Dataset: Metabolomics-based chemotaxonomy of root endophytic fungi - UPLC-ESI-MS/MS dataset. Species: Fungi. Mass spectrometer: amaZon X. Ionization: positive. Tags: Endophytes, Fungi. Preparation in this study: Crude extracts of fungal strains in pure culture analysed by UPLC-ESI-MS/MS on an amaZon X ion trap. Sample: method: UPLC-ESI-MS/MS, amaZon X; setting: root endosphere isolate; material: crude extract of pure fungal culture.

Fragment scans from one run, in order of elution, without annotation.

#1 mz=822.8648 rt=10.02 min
623.223 100
661.271 84
769.284 70
400.026 61
569.199 57
751.333 57
741.506 53
802.473 53
803.432 50
816.575 47

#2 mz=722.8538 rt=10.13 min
705.411 100
706.400 24
291.109 20
335.022 9
617.346 9
247.057 6
661.349 6
704.909 5
703.427 4
220.971 4

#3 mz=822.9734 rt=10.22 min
663.285 100
661.297 69
400.006 38
384.010 35
662.299 16
265.974 14
764.314 12
545.174 12
563.171 11
561.224 9

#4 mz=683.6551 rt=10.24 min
597.248 100
557.200 56
418.980 56
598.283 47
435.020 32
666.669 19
286.953 18
463.010 17
664.396 17
419.895 13

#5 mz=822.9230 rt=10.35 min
661.286 100
384.048 73
764.361 66
400.038 40
645.290 36
662.276 31
561.172 31
765.320 29
663.270 22
385.050 17

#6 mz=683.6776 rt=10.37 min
601.294 100
435.122 88
453.168 54
665.488 26
666.669 25
602.290 20
417.096 16
405.181 13
597.231 13
557.202 13

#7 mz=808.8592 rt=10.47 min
764.333 100
647.262 84
385.982 32
765.320 32
648.244 28
563.140 21
266.005 15
384.048 14
603.230 12
547.157 10

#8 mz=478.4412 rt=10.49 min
191.889 100
353.985 65
460.073 52
355.974 43
335.932 38
269.922 35
217.898 29
311.953 29
246.901 26
247.937 20

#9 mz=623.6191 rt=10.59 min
510.159 100
537.175 97
345.080 69
424.061 69
464.131 24
425.038 24
538.152 22
511.123 21
258.999 20
491.181 19

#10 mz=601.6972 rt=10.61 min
573.293 100
574.210 23
406.086 20
341.075 14
583.323 9
275.072 8
574.365 7
299.121 5
446.151 5
488.090 4

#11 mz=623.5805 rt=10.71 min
510.161 100
537.285 83
344.983 74
424.018 69
603.297 52
425.067 45
605.024 35
491.071 34
607.080 32
511.156 31

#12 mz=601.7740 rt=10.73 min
573.300 100
490.163 73
574.309 49
406.100 34
341.037 27
583.314 26
472.136 22
454.078 19
582.312 17
342.099 10
